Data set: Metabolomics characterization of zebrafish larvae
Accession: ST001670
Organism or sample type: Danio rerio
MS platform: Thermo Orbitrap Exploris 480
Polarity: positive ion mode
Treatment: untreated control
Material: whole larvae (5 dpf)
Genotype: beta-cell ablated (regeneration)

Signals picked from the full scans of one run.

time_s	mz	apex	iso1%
448	207.005	4.2e5	-
448	522.019	3.9e5	-
448	193.082	3.7e5	-
448	267.057	3.0e5	-
448	489.115	2.4e5	-
448	213.025	2.2e5	-
448	94.045	1.8e5	-
448	617.023	1.6e5	-
448	199.144	1.6e5	-
448	344.085	1.6e5	-
448	106.086	1.4e5	-
448	370.057	1.4e5	-
448	92.016	1.4e5	-
448	768.033	1.4e5	-
448	283.019	1.3e5	-
448	133.059	1.2e5	-
448	82.537	1.2e5	-
448	223.053	8.3e4	-
449	570.999	6.7e5	30
449	218.059	6.3e5	-
449	231.036	5.4e5	-
449	284.084	4.5e5	-
449	158.129	3.8e5	-
449	164.093	2.9e5	-
449	167.048	2.9e5	-
449	246.108	2.8e5	-
449	127.039	2.7e5	-
449	544.991	1.9e5	-
449	285.119	1.5e5	-
449	447.112	1.4e5	-
449	263.028	1.4e5	-
449	201.033	1.3e5	-
449	589.010	1.2e5	-
449	525.028	1.1e5	-
449	360.080	1.1e5	-
449	563.923	9.6e4	-
449	294.181	9.0e4	-
449	162.087	7.8e4	-
449	142.035	3.5e5	-
449	447.068	3.5e5	-
449	183.061	3.2e5	-
449	118.123	1.4e5	-
449	255.145	1.3e5	-
449	319.606	1.3e5	-
449	152.049	1.3e5	-
449	332.193	1.2e5	-
449	586.018	1.1e5	-
450	320.108	3.3e5	-
450	307.083	3.2e5	-
450	640.204	3.1e5	-
450	354.092	1.8e5	-
450	350.085	1.5e5	-
450	636.199	1.4e5	-
450	313.596	1.3e5	-
450	257.053	1.2e5	-
450	196.004	9.6e4	-
450	86.063	9.1e4	-
450	653.225	8.4e4	-
450	579.183	7.8e4	-
451	246.091	7.5e5	-
451	637.203	6.2e5	-
451	625.181	5.3e5	-
451	641.206	5.2e5	-
451	271.104	3.9e5	-
451	71.024	2.0e5	-
451	93.065	1.1e5	-
451	624.178	1.1e5	-
451	251.028	9.8e4	-
451	199.999	9.5e4	-
451	356.105	8.8e4	-
451	480.018	8.4e4	-
451	376.146	8.2e4	-
451	93.059	5.4e5	-
451	249.156	3.4e5	-
451	887.763	2.9e5	-
451	162.102	2.4e5	-
451	158.012	1.2e5	-
451	695.129	8.0e4	-
451	255.035	7.9e4	-
452	887.916	7.3e5	-
452	887.993	6.9e5	-
452	181.028	4.9e5	-
452	887.838	4.5e5	-
452	367.150	4.0e5	-
452	335.095	3.8e5	-
452	140.002	3.3e5	-
452	547.971	1.6e5	-
452	578.031	1.4e5	-
452	349.135	1.4e5	-
452	770.279	1.3e5	-
452	887.685	1.1e5	-
452	744.229	1.1e5	-
452	506.944	1.1e5	-
452	167.099	1.0e5	-
452	168.109	8.3e4	-
452	528.297	8.0e4	-
453	888.224	7.5e5	-
453	888.301	6.5e5	-
453	495.999	6.1e5	-
453	888.379	5.6e5	-
453	132.070	5.3e5	-
453	168.103	4.5e5	-
453	513.027	4.2e5	-
453	888.532	3.7e5	-
453	191.066	2.9e5	-
453	639.073	2.9e5	-
453	352.122	2.5e5	-
453	214.067	2.5e5	-
453	124.024	2.0e5	-
453	574.024	1.9e5	-
453	888.455	1.8e5	-
453	132.087	1.4e5	-
453	494.996	1.2e5	-
453	319.125	1.2e5	-
453	888.609	1.1e5	-
453	512.024	1.1e5	-
453	589.056	1.0e5	-
453	322.070	8.8e4	-
453	86.060	8.4e4	-
453	136.048	7.9e4	-
453	558.996	7.6e4	-
453	154.059	4.6e5	-
453	170.033	3.4e5	-
453	358.113	1.6e5	-
454	132.082	5.6e5	-
454	163.110	2.3e5	-
454	156.042	1.5e5	-
454	376.183	1.3e5	-
454	374.129	1.2e5	-
454	284.122	1.1e5	-
454	505.004	9.3e4	-
454	368.154	8.9e4	-
454	326.182	7.7e4	-
455	81.045	7.8e5	-
455	496.014	3.8e5	-
455	488.235	3.1e5	27
455	323.075	2.8e5	-
455	118.123	2.4e5	-
455	144.102	2.3e5	-
455	118.061	1.6e5	-
455	495.010	8.2e4	-
456	515.329	2.0e5	-
456	217.118	1.7e5	-
456	649.022	1.6e5	-
456	199.001	1.2e5	-
456	217.130	8.4e4	-
456	158.118	8.4e4	-
457	246.110	3.4e5	-
457	283.046	2.3e5	-
457	164.008	1.7e5	-
457	243.109	1.0e5	-
457	233.132	9.7e4	-
457	230.090	8.1e4	-
457	173.128	7.7e5	9
457	197.129	4.7e5	-
457	231.170	2.9e5	-
457	291.130	2.8e5	-
457	187.108	2.3e5	-
457	152.071	1.8e5	-
457	129.066	9.8e4	-
457	237.012	9.4e4	-
457	514.299	8.6e4	-
458	109.081	7.2e5	-
458	79.043	4.6e5	-
458	228.143	4.0e5	14
458	539.017	3.7e5	-
458	332.145	3.1e5	-
458	389.180	2.6e5	-
458	227.139	1.6e5	-
458	78.067	1.1e5	-
458	91.070	9.5e4	-
458	124.073	8.7e4	-
458	107.065	8.6e4	-
458	534.173	8.3e4	-
458	538.015	8.2e4	-
459	191.103	7.3e5	-
459	296.066	6.9e5	11
459	515.213	6.5e5	18
459	441.111	6.1e5	19
459	391.182	2.1e5	-
459	125.000	1.5e5	-
459	218.114	1.4e5	-
459	385.219	9.4e4	-
459	424.193	8.5e4	-
459	316.163	9.4e4	-
460	74.060	7.7e5	-
460	166.115	3.5e5	-
460	181.106	2.9e5	-
460	454.135	1.6e5	-
460	183.128	1.5e5	-
460	296.091	1.4e5	-
460	519.155	9.8e4	-
460	377.167	9.6e4	-
460	459.146	7.6e4	-
461	252.144	6.1e5	11
461	520.157	5.6e5	8
461	189.123	2.8e5	-
461	166.102	2.4e5	-
461	177.087	1.6e5	-
461	507.133	1.5e5	-
461	199.144	1.5e5	-
461	115.087	1.2e5	-
461	366.214	1.1e5	-
461	198.124	1.1e5	-
461	270.110	9.9e4	-
461	267.023	9.4e4	-
461	294.145	9.0e4	-
461	146.092	7.8e4	-
461	441.176	5.2e5	-
461	176.128	4.3e5	-
461	275.081	2.4e5	-
461	261.102	1.9e5	-
461	305.134	1.2e5	-
462	153.084	7.9e5	-
462	148.074	7.0e5	6
462	169.058	6.9e5	7
462	81.045	5.0e5	-
462	76.076	2.7e5	-
462	242.115	2.4e5	-
462	315.115	2.4e5	-
462	229.067	2.3e5	-
462	89.055	2.0e5	-
462	410.221	1.9e5	-
462	288.096	1.8e5	-
462	654.072	1.6e5	-
462	153.090	1.6e5	-
462	226.050	9.8e4	-
462	171.076	8.4e4	-
463	222.029	5.3e5	-
463	440.120	4.9e5	-
463	341.128	2.3e5	-
463	375.224	2.1e5	-
463	264.119	2.1e5	-
463	399.129	2.1e5	-
463	304.162	2.1e5	-
463	362.133	2.0e5	-
463	238.045	1.8e5	-
463	325.092	1.4e5	-
463	135.060	1.3e5	-
463	86.096	1.3e5	-
463	152.081	1.1e5	-
463	131.047	1.1e5	-
463	403.230	1.0e5	-
463	210.072	1.0e5	-
463	222.077	9.0e4	-
463	369.213	8.4e4	-
463	200.197	7.8e4	-
463	206.055	7.2e5	-
463	85.076	5.3e5	-
463	198.052	2.9e5	-
463	262.051	2.1e5	-
463	293.146	1.4e5	-
463	254.019	9.5e4	-
464	147.070	4.4e5	-
464	185.032	2.0e5	-
464	361.198	1.1e5	-
465	213.124	4.5e5	-
465	322.188	1.4e5	-
465	196.073	1.3e5	-
466	361.183	4.0e5	21
466	385.129	3.5e5	16
466	256.150	2.4e5	-
466	377.203	2.2e5	-
466	258.145	2.1e5	-
466	276.155	1.8e5	-
466	204.098	1.1e5	-
466	83.060	7.6e4	-
466	114.066	6.3e5	-
466	88.039	3.4e5	-
466	259.085	2.0e5	-
466	102.091	2.0e5	-
466	267.070	1.7e5	-
466	110.057	1.4e5	-
466	418.230	1.3e5	-
466	586.320	8.9e4	-
466	338.182	7.9e4	-
466	171.113	7.8e4	-
467	81.045	6.5e5	-
467	432.122	3.5e5	20
468	389.215	2.7e5	18
468	139.068	5.3e5	-
468	441.155	2.8e5	21
468	333.177	2.5e5	18
468	277.109	2.0e5	-
468	185.114	1.8e5	-
468	163.071	1.8e5	-
468	260.102	1.8e5	-
468	285.176	1.3e5	-
468	384.150	9.3e4	-
468	202.065	8.8e4	-
468	298.097	8.7e4	-
468	371.113	7.6e4	-
469	344.134	7.1e5	15
469	242.135	6.1e5	-
469	87.055	3.4e5	-
469	168.077	3.2e5	8
469	173.092	2.3e5	-
469	103.087	1.8e5	-
469	114.091	1.1e5	-
470	241.131	1.2e5	-
470	391.194	8.0e4	-
470	159.088	7.8e4	-
470	192.123	3.6e5	-
470	386.113	3.0e5	-
470	253.130	2.2e5	-
470	282.156	1.6e5	-
470	338.145	1.6e5	-
470	190.082	1.6e5	-
470	227.114	1.2e5	-
470	120.102	8.3e4	-
471	264.119	5.2e5	12
471	363.188	2.6e5	11
471	360.221	8.9e4	-
471	384.129	8.3e4	-
471	246.206	8.3e4	-
473	88.076	7.2e5	5
473	124.087	5.9e5	-
473	252.109	1.7e5	-
473	87.092	1.4e5	-
474	475.177	8.1e4	-
474	248.113	7.8e4	-
474	266.124	4.5e5	12
474	360.150	4.4e5	14
474	365.106	3.3e5	14
474	343.124	2.6e5	-
474	152.057	1.6e5	-
474	286.140	1.4e5	-
474	244.140	1.3e5	-
474	302.134	8.1e4	-
475	310.176	2.1e5	15
475	381.080	1.4e5	-
475	460.240	1.2e5	18
475	325.114	1.1e5	-
475	216.134	1.1e5	-
475	373.208	9.6e4	-
475	101.017	9.4e4	-
475	223.054	9.4e4	-
475	174.087	8.8e4	-
475	305.027	7.6e4	-
476	367.066	2.2e5	-
476	303.031	1.4e5	-
476	112.051	1.1e5	-
476	369.061	9.4e4	-
476	361.183	8.1e4	-
477	110.071	5.5e5	-
477	359.193	5.2e5	17
477	364.703	1.8e5	51
477	393.250	1.3e5	-
477	408.231	1.4e5	-
478	304.162	6.3e5	11
478	339.176	5.9e5	13
478	320.184	4.3e5	-
478	294.181	1.6e5	15
478	371.187	1.4e5	-
478	377.146	1.4e5	-
478	280.128	1.3e5	-
478	387.199	9.4e4	-
478	270.100	8.2e4	-
478	319.180	7.6e4	-
479	108.056	2.9e5	9
479	351.176	1.6e5	10
479	122.081	8.9e4	-
479	110.071	7.3e5	5
479	114.066	6.9e5	-
479	165.088	1.2e5	-
480	111.055	5.5e5	7
480	290.184	5.0e5	-
480	170.092	3.9e5	9
480	340.198	2.6e5	12
480	280.139	2.1e5	-
480	157.074	2.0e5	-
480	289.180	9.9e4	-
481	74.060	1.2e5	-
481	359.168	7.7e4	-
482	105.110	3.1e5	-
482	305.229	9.7e4	-
482	110.071	7.5e5	-
482	156.083	1.4e5	-
482	243.074	8.7e4	-
483	284.122	1.4e5	-
484	156.069	1.4e5	-
484	124.087	7.9e5	6
484	100.063	1.0e5	-
485	272.018	3.2e5	-
486	104.102	1.6e5	-
486	295.150	1.1e5	-
486	385.726	1.5e5	47
486	105.104	1.2e5	-
487	268.104	2.3e5	-
487	230.158	1.5e5	-
487	274.013	1.4e5	-
488	260.197	6.7e5	-
488	241.130	2.9e5	12
489	540.263	1.6e5	-
489	276.192	1.5e5	-
489	289.162	9.5e4	-
489	90.091	2.2e5	-
490	522.203	9.7e4	26
491	114.066	5.3e5	-
491	81.045	5.0e5	-
